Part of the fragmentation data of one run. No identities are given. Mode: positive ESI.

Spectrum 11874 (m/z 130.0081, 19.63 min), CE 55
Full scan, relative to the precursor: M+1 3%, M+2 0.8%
SMALL [below 20%]: 60.987	88.113	102.013	106.992	107.951	125.003	130.008 | LARGE [above 20% of base peak]: 78.998	97.008	120.024

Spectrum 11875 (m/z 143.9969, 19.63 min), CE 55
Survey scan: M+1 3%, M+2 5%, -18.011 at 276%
SMALL [below 20%]: 58.983	58.996 | LARGE [above 20% of base peak]: 62.930	66.006	66.083	73.030	78.998	84.960	97.008	120.024	121.966	138.034

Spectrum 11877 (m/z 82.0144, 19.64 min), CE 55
SMALL [below 20%]: 52.033	53.039	55.055	56.050	58.999	62.025	77.009	78.038	79.019	79.055	82.014 | LARGE [above 20% of base peak]: 56.966	71.030	80.035

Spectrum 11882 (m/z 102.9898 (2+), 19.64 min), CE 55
SMALL [below 20%]: 60.987	62.930	120.024	143.039 | LARGE [above 20% of base peak]: 78.998	97.008

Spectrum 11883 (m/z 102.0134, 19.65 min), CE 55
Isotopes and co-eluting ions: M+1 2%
SMALL [below 20%]: 60.987	102.014 | LARGE [above 20% of base peak]: 78.998	97.008

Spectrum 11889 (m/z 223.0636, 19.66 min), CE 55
SMALL [below 20%]: 55.935	58.066	91.055	91.058	93.070	114.904	119.049	121.065	134.982	135.044	154.907	155.974	156.987	168.987	171.003	179.975	183.925	184.982	194.966	196.982	207.876	209.012	219.998 | LARGE [above 20% of base peak]: 150.976	166.971	178.971

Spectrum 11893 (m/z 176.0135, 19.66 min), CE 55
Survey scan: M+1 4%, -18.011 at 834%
SMALL [below 20%]: 60.987	65.986	66.050	66.056	88.022	102.014	120.024	121.008	130.008	138.034	147.044	148.019	148.055	150.071	153.016	157.904	158.003	166.029	166.066	171.027	176.014 | LARGE [above 20% of base peak]: 78.998	97.008	106.992	125.003

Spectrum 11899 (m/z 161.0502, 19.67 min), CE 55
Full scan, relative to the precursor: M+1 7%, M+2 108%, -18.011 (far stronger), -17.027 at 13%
SMALL [below 20%]: 54.061	72.938	78.950	78.998	79.877	79.950	84.960	96.960	97.008	105.070	106.993	108.997	114.971	115.055	115.971	120.024	125.003	127.007	133.065	137.987	138.986	146.031	152.050	161.050 | LARGE [above 20% of base peak]: 138.034

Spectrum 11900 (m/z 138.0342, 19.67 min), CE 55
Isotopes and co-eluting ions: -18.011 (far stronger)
LARGE [above 20% of base peak]: 77.108	79.982	95.086	97.066	114.971	115.970

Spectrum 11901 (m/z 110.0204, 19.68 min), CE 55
SMALL [below 20%]: 60.050	67.055	67.936	67.952	68.983	71.076	81.071	82.014	87.994	97.008	101.026	106.004 | LARGE [above 20% of base peak]: 68.953	86.993	100.025	105.004

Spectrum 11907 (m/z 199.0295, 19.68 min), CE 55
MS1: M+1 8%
SMALL [below 20%]: 55.055	63.087	69.071	70.066	74.097	78.998	83.086	84.960	97.008	100.076	106.992	120.024	121.008	125.003	130.008	138.964	139.018	148.019	154.074	154.907	156.974	175.985	176.014	176.982	176.990	179.990	189.001	192.996	194.025	199.030 | LARGE [above 20% of base peak]: 174.985

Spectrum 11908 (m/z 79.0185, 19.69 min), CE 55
SMALL [below 20%]: 53.040	56.693	58.505	60.045	60.987	61.065	63.373	66.001	67.511	71.411	71.562	72.938	76.516	79.019 | LARGE [above 20% of base peak]: 56.966

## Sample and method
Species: Bacteroides thetaiotaomicron
Mass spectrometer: Thermo Q-Exactive HF
Study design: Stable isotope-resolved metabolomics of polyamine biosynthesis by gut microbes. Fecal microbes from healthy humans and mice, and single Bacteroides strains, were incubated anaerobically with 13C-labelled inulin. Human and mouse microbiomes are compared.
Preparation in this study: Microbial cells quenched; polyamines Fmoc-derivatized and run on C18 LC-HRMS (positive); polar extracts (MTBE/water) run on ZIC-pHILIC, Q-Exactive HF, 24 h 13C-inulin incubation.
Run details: treatment: 13C-labelled inulin tracer; material: microbial cells; time: 24 h; strain: ATCC 29148; method: Fmoc-derivatization-LC-HRMS
Study: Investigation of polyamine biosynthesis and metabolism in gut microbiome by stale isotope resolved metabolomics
